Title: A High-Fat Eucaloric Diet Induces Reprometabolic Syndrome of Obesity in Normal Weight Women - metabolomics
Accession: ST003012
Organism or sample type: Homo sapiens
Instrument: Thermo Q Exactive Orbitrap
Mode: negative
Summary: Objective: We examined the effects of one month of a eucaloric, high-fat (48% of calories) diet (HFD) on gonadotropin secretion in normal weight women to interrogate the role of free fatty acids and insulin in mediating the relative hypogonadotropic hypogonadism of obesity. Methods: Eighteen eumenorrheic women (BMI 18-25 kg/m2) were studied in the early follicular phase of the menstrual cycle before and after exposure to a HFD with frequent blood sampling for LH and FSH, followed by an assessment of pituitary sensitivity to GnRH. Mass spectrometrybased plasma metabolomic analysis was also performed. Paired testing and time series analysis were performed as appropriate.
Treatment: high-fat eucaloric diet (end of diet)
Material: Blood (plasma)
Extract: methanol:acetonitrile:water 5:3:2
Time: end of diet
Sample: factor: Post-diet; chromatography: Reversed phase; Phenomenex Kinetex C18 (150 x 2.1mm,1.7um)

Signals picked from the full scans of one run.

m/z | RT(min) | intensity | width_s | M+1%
215.093 | 3.51 | 6.9e4 | 2 | -
127.000 | 3.52 | 1.0e5 | 5 | -
117.931 | 3.52 | 9.3e4 | 5 | -
147.074 | 3.52 | 7.9e4 | 3 | -
100.014 | 3.52 | 7.8e4 | 2 | -
106.051 | 3.53 | 1.1e5 | 3 | -
135.970 | 3.54 | 8.4e4 | 3 | -
144.922 | 3.54 | 7.4e4 | 2 | -
160.937 | 3.55 | 7.9e4 | 3 | -
114.008 | 3.56 | 3.7e5 | 10 | -
128.012 | 3.56 | 3.1e5 | 2 | -
158.010 | 3.56 | 2.2e5 | 8 | -
140.024 | 3.56 | 2.0e5 | 12 | -
235.074 | 3.56 | 2.0e5 | 34 | -
169.039 | 3.56 | 1.9e5 | 16 | -
154.027 | 3.56 | 1.7e5 | 4 | -
135.038 | 3.56 | 1.7e5 | 40 | -
197.046 | 3.56 | 1.5e5 | 17 | -
224.058 | 3.56 | 1.4e5 | 6 | -
147.038 | 3.56 | 7.0e4 | 4 | -
116.923 | 3.57 | 3.7e5 | 10 | -
207.042 | 3.57 | 1.6e5 | 4 | -
179.093 | 3.57 | 7.7e4 | 3 | -
219.088 | 3.57 | 7.3e4 | 4 | -
198.042 | 3.58 | 4.0e5 | 13 | -
185.046 | 3.58 | 3.1e5 | 17 | -
157.015 | 3.58 | 3.0e5 | 5 | -
167.035 | 3.58 | 2.9e5 | 4 | -
183.031 | 3.58 | 2.6e5 | 6 | -
181.051 | 3.58 | 2.5e5 | 35 | -
225.053 | 3.58 | 2.4e5 | 20 | -
195.042 | 3.58 | 2.3e5 | 5 | -
194.046 | 3.58 | 2.3e5 | 3 | -
169.015 | 3.58 | 2.2e5 | 5 | -
128.024 | 3.58 | 2.1e5 | 17 | -
160.014 | 3.58 | 2.1e5 | 5 | -
166.015 | 3.58 | 1.9e5 | 4 | -
180.031 | 3.58 | 1.7e5 | 5 | -
210.042 | 3.58 | 1.6e5 | 6 | -
201.041 | 3.58 | 1.5e5 | 12 | -
